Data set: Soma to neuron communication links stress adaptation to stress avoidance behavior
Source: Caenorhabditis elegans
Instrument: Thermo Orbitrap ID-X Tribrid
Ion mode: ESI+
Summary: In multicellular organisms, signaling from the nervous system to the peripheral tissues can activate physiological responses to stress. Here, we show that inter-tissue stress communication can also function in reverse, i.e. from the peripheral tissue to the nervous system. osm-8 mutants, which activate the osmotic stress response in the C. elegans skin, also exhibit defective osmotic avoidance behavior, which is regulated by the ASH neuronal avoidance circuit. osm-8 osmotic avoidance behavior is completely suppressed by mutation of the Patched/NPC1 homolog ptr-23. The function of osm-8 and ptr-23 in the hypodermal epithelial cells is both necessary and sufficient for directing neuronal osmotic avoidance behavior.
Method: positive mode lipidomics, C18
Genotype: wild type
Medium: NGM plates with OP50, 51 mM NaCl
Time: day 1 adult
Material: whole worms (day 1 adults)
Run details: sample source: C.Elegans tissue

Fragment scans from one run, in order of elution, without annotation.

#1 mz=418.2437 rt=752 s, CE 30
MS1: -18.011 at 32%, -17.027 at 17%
**++++ (70-100%)** 226.924	123.106	71.460	59.993

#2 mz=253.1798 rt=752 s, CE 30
**++++ (70-100%)** 123.629	102.058	94.488	57.434

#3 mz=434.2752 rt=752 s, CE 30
**++++ (70-100%)** 353.020	266.775	124.144	106.006

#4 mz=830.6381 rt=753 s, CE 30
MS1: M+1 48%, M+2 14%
**++++ (70-100%)** 184.073
**+ (0-10%)** 772.587

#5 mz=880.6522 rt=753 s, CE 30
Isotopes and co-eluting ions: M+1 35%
**++++ (70-100%)** 184.073
**++ (10-30%)** 514.706	255.132	167.305	129.332	128.336

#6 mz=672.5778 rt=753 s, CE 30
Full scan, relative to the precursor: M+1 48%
**++++ (70-100%)** 301.996	133.086	89.060
**+++ (30-70%)** 240.807	194.830	176.220

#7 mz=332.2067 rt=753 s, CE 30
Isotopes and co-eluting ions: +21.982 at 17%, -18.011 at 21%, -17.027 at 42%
**++++ (70-100%)** 163.714	123.576	95.012

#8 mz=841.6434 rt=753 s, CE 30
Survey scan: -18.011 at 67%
**++++ (70-100%)** 184.073
**+ (0-10%)** 403.318	364.325	349.982	201.877	139.818	136.818	125.021

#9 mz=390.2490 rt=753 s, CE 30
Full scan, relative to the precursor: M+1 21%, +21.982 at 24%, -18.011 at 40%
**++++ (70-100%)** 149.023
**++ (10-30%)** 243.867	193.143	82.873	71.086

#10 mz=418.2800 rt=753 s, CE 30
**++++ (70-100%)** 295.078	73.299	63.551	59.208

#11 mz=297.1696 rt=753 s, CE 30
**++++ (70-100%)** 228.416	119.016
**+++ (30-70%)** 208.534	63.393	60.143	52.387

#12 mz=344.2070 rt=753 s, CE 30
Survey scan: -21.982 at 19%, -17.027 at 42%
**++++ (70-100%)** 260.155	236.832	234.788	55.948	51.932

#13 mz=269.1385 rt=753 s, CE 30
**++++ (70-100%)** 60.792	58.520	54.747

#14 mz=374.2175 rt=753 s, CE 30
**++++ (70-100%)** 114.463	101.317	97.977

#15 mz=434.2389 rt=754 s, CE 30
**++++ (70-100%)** 419.154	263.641	232.921	59.050

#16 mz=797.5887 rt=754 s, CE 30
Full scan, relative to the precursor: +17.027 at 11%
**++++ (70-100%)** 184.073
**+ (0-10%)** 628.540	86.096

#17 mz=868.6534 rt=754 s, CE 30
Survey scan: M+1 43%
**++++ (70-100%)** 184.073
**++ (10-30%)** 102.128
**+ (0-10%)** 708.017	271.274	226.855

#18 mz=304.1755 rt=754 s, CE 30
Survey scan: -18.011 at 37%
**++++ (70-100%)** 156.051	120.364	109.288	82.195	75.704	50.255	50.075

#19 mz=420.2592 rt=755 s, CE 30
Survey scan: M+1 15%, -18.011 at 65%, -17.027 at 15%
**++++ (70-100%)** 246.549	165.752	88.567	67.679	61.044

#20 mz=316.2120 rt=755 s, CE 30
**++++ (70-100%)** 316.216	239.826	190.631	130.081	86.499	80.471

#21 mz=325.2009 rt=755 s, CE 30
**++++ (70-100%)** 312.205	216.977	123.080	107.123	87.071

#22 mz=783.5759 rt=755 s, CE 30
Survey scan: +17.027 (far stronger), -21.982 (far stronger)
**++++ (70-100%)** 184.073
**+ (0-10%)** 86.096

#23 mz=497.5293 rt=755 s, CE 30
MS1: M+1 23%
**++++ (70-100%)** 97.101	85.101
**+++ (30-70%)** 346.224	142.828

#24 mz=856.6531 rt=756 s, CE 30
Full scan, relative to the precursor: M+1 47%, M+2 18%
**++++ (70-100%)** 184.073
**+ (0-10%)** 798.604	257.968	184.053

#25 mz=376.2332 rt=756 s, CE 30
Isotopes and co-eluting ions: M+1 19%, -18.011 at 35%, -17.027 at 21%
**++++ (70-100%)** 97.065
**+++ (30-70%)** 149.120

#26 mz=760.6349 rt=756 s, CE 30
**++++ (70-100%)** 184.073

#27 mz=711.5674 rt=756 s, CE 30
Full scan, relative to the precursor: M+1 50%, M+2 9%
**++++ (70-100%)** 570.546
**++ (10-30%)** 571.551
**+ (0-10%)** 414.285	315.343	306.898	272.297	225.222	197.014	109.101	97.102	77.066

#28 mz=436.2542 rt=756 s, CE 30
**++++ (70-100%)** 149.024
**++ (10-30%)** 349.094	265.288	136.059

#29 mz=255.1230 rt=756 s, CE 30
**++++ (70-100%)** 195.139	159.950	117.469	98.871	80.393

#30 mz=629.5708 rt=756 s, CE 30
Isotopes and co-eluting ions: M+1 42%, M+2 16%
**++++ (70-100%)** 88.782	78.177	66.381

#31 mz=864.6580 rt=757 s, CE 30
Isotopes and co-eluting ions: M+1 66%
**++++ (70-100%)** 184.074
**+ (0-10%)** 521.368	487.933	186.089

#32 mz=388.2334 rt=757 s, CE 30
**++++ (70-100%)** 329.099	282.806	200.946	101.101	88.112

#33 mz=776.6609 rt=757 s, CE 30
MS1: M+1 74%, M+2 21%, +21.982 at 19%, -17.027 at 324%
**++++ (70-100%)** 184.073
**+++ (30-70%)** 186.078	185.076
**++ (10-30%)** 187.081
**+ (0-10%)** 696.282	515.548	177.978

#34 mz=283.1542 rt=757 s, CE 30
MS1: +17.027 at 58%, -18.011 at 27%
**++++ (70-100%)** 181.971	168.410	159.161	120.385	117.596	111.643	70.767	57.225

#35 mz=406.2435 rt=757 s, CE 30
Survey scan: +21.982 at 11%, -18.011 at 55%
**++++ (70-100%)** 154.434	121.101	102.412	96.644	95.944	77.238	75.468	67.467

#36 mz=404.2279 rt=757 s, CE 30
**++++ (70-100%)** 297.100	202.637	88.112	60.578	55.421	52.763

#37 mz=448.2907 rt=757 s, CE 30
**++++ (70-100%)** 174.756	173.462	114.970	100.801	91.328	88.111	55.257	54.656	53.788

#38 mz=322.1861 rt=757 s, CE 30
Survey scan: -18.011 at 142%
**++++ (70-100%)** 85.256	71.990	70.248	68.553

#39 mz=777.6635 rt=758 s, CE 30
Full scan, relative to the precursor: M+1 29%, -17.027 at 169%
**++++ (70-100%)** 184.074
**+++ (30-70%)** 324.470	141.184	137.085	86.430	81.844

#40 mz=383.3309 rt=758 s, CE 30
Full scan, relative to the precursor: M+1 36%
**++++ (70-100%)** 383.331
**+++ (30-70%)** 170.756
**++ (10-30%)** 274.254	165.977	69.491	61.521	51.600

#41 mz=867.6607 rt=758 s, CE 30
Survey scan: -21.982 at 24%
**++++ (70-100%)** 102.127
**+++ (30-70%)** 184.074
**++ (10-30%)** 625.527	618.444	497.578

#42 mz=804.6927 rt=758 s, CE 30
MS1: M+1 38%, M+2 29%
**++++ (70-100%)** 341.179	184.074
**++ (10-30%)** 157.216	118.975

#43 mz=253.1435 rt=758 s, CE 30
**++++ (70-100%)** 244.218	171.007	100.856	80.468	63.149

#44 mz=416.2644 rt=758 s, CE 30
**++++ (70-100%)** 356.226	259.141	102.128	72.167

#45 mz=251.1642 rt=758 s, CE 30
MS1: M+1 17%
**++++ (70-100%)** 180.789	176.085	83.636	63.034	50.512

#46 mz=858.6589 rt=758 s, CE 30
**++++ (70-100%)** 184.074
**+++ (30-70%)** 583.683	563.876	379.740

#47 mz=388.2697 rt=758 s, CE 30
**++++ (70-100%)** 88.112
**+++ (30-70%)** 207.205	108.131	83.798

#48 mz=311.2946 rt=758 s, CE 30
**++++ (70-100%)** 272.181	240.959	68.936	66.057

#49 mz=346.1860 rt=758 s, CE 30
**++++ (70-100%)** 278.595	203.374	116.128	69.423

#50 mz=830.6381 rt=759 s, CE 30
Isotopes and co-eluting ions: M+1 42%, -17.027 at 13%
**++++ (70-100%)** 184.073
**+ (0-10%)** 772.588

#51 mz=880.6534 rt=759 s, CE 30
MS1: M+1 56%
**++++ (70-100%)** 184.073
**+ (0-10%)** 822.596
